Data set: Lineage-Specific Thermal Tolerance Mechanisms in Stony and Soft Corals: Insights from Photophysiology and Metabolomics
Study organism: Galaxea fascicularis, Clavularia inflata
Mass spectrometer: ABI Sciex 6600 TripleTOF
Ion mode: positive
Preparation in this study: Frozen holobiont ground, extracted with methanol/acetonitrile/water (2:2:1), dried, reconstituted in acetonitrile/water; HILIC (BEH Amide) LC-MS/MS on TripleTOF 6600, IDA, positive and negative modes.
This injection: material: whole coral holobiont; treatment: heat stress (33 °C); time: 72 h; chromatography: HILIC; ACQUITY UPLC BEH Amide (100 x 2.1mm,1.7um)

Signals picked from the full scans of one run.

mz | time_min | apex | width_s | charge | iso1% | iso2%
790.572 | 2.38 | 1.1e7 | 5 | 1 | 54 | -
85.511 | 2.38 | 6.1e6 | 5 | - | - | -
804.548 | 2.38 | 4.6e6 | 5 | 1 | 36 | -
86.953 | 2.38 | 4.1e6 | 5 | - | - | -
361.273 | 2.38 | 2.3e6 | 6 | - | - | -
375.260 | 2.38 | 2.3e6 | 5 | - | - | -
87.064 | 2.38 | 2.0e6 | 5 | - | - | -
724.525 | 2.38 | 1.9e6 | 4 | 1 | 72 | -
85.622 | 2.38 | 1.2e6 | 3 | - | - | -
89.179 | 2.40 | 1.2e7 | 3 | - | - | -
754.572 | 2.40 | 6.0e6 | 6 | 1 | 49 | -
798.590 | 2.40 | 5.1e6 | 3 | - | - | -
738.542 | 2.40 | 2.9e6 | 5 | 1 | 61 | -
636.496 | 2.40 | 2.6e6 | 6 | - | - | -
200.153 | 2.40 | 2.4e6 | 3 | - | - | -
585.424 | 2.40 | 2.1e6 | 3 | - | - | -
611.508 | 2.40 | 1.9e6 | 11 | - | - | -
757.594 | 2.40 | 1.8e6 | 4 | - | - | -
85.175 | 2.40 | 1.6e6 | 3 | - | - | -
184.079 | 2.40 | 1.4e6 | 9 | - | - | -
200.147 | 2.40 | 1.4e6 | 3 | - | - | -
740.558 | 2.41 | 9.2e6 | 5 | 1 | 49 | -
576.390 | 2.41 | 8.4e6 | 3 | - | - | -
496.363 | 2.41 | 2.9e6 | 8 | - | - | -
574.396 | 2.41 | 1.4e6 | 5 | - | - | -
84.510 | 2.42 | 1.1e7 | 3 | - | - | -
834.593 | 2.42 | 7.0e6 | 6 | - | - | -
772.619 | 2.42 | 6.9e6 | 7 | 1 | 52 | -
87.400 | 2.42 | 6.2e6 | 5 | - | - | -
474.379 | 2.42 | 5.8e6 | 4 | 1 | 34 | -
768.553 | 2.42 | 5.1e6 | 5 | - | - | -
87.512 | 2.42 | 2.8e6 | 3 | - | - | -
754.535 | 2.42 | 2.8e6 | 5 | 1 | 54 | -
87.176 | 2.42 | 2.5e6 | 4 | - | - | -
689.496 | 2.42 | 2.0e6 | 11 | - | - | -
795.569 | 2.42 | 1.8e6 | 5 | - | - | -
778.538 | 2.42 | 1.7e6 | 5 | - | - | -
87.624 | 2.42 | 1.6e6 | 3 | - | - | -
613.554 | 2.42 | 1.5e6 | 13 | - | - | -
764.521 | 2.42 | 1.4e6 | 3 | - | - | -
464.337 | 2.42 | 1.3e6 | 7 | - | - | -
746.604 | 2.43 | 1.1e7 | 5 | 1 | 51 | -
598.504 | 2.43 | 7.4e6 | 7 | - | - | -
84.397 | 2.43 | 6.2e6 | 3 | - | - | -
770.561 | 2.43 | 5.5e6 | 3 | 1 | 63 | -
797.589 | 2.43 | 4.1e6 | 3 | - | - | -
766.536 | 2.43 | 3.8e6 | 5 | 1 | 65 | -
661.466 | 2.43 | 3.4e6 | 3 | - | - | -
472.363 | 2.43 | 1.6e6 | 5 | - | - | -
123.067 | 2.43 | 1.6e6 | 120 | - | - | -
666.434 | 2.43 | 1.4e6 | 3 | - | - | -
84.621 | 2.44 | 5.2e6 | 5 | - | - | -
651.443 | 2.44 | 2.7e6 | 5 | - | - | -
862.570 | 2.44 | 2.5e6 | 3 | - | - | -
854.537 | 2.44 | 2.5e6 | 3 | - | - | -
494.348 | 2.44 | 1.8e6 | 3 | - | - | -
84.062 | 2.44 | 1.6e6 | 3 | - | - | -
82.733 | 2.44 | 1.2e6 | 4 | - | - | -
156.149 | 2.45 | 1.0e7 | 3 | - | - | -
888.597 | 2.45 | 4.5e6 | 5 | 1 | 72 | -
316.321 | 2.45 | 3.2e6 | 3 | - | - | -
841.565 | 2.45 | 2.5e6 | 5 | - | - | -
836.603 | 2.45 | 2.5e6 | 4 | - | - | -
126.066 | 2.45 | 1.4e6 | 12 | - | - | -
580.435 | 2.45 | 1.4e6 | 5 | - | - | -
140.082 | 2.45 | 1.3e6 | 9 | - | - | -
177.113 | 2.45 | 1.1e6 | 13 | - | - | -
730.536 | 2.46 | 4.8e6 | 4 | 1 | 63 | -
738.660 | 2.46 | 4.3e6 | 9 | 1 | 51 | -
750.586 | 2.46 | 3.5e6 | 3 | - | - | -
786.656 | 2.46 | 3.4e6 | 3 | 1 | 38 | -
744.552 | 2.46 | 3.1e6 | 5 | 1 | 62 | -
864.572 | 2.46 | 1.8e6 | 3 | - | - | -
81.395 | 2.46 | 1.6e6 | 3 | - | - | -
726.622 | 2.46 | 1.0e6 | 3 | - | - | -
760.643 | 2.47 | 1.1e7 | 5 | 1 | 50 | 14
750.540 | 2.47 | 4.4e6 | 3 | - | - | -
904.593 | 2.47 | 3.8e6 | 6 | - | - | -
446.347 | 2.47 | 3.7e6 | 4 | - | - | -
784.646 | 2.47 | 3.0e6 | 5 | 1 | 61 | -
128.143 | 2.47 | 2.6e6 | 4 | - | - | -
725.648 | 2.47 | 2.4e6 | 11 | - | - | -
90.291 | 2.47 | 2.3e6 | 3 | - | - | -
742.536 | 2.47 | 2.3e6 | 4 | - | - | -
830.579 | 2.47 | 2.2e6 | 4 | 1 | 70 | -
81.402 | 2.47 | 1.5e6 | 5 | - | - | -
165.113 | 2.47 | 1.1e6 | 8 | - | - | -
798.596 | 2.48 | 1.1e7 | 3 | 1 | 59 | -
780.613 | 2.48 | 6.5e6 | 5 | 1 | 64 | -
892.630 | 2.48 | 6.1e6 | 4 | 1 | 58 | -
746.631 | 2.48 | 4.2e6 | 5 | 1 | 68 | 29
342.206 | 2.48 | 3.7e6 | 3 | - | - | -
446.326 | 2.48 | 2.9e6 | 6 | - | - | -
242.284 | 2.48 | 1.9e6 | 15 | - | - | -
692.549 | 2.48 | 1.8e6 | 5 | - | - | -
200.053 | 2.48 | 1.8e6 | 13 | - | - | -
261.232 | 2.48 | 1.5e6 | 7 | - | - | -
601.519 | 2.48 | 1.3e6 | 3 | - | - | -
172.087 | 2.48 | 1.2e6 | 7 | - | - | -
198.124 | 2.48 | 1.2e6 | 4 | - | - | -
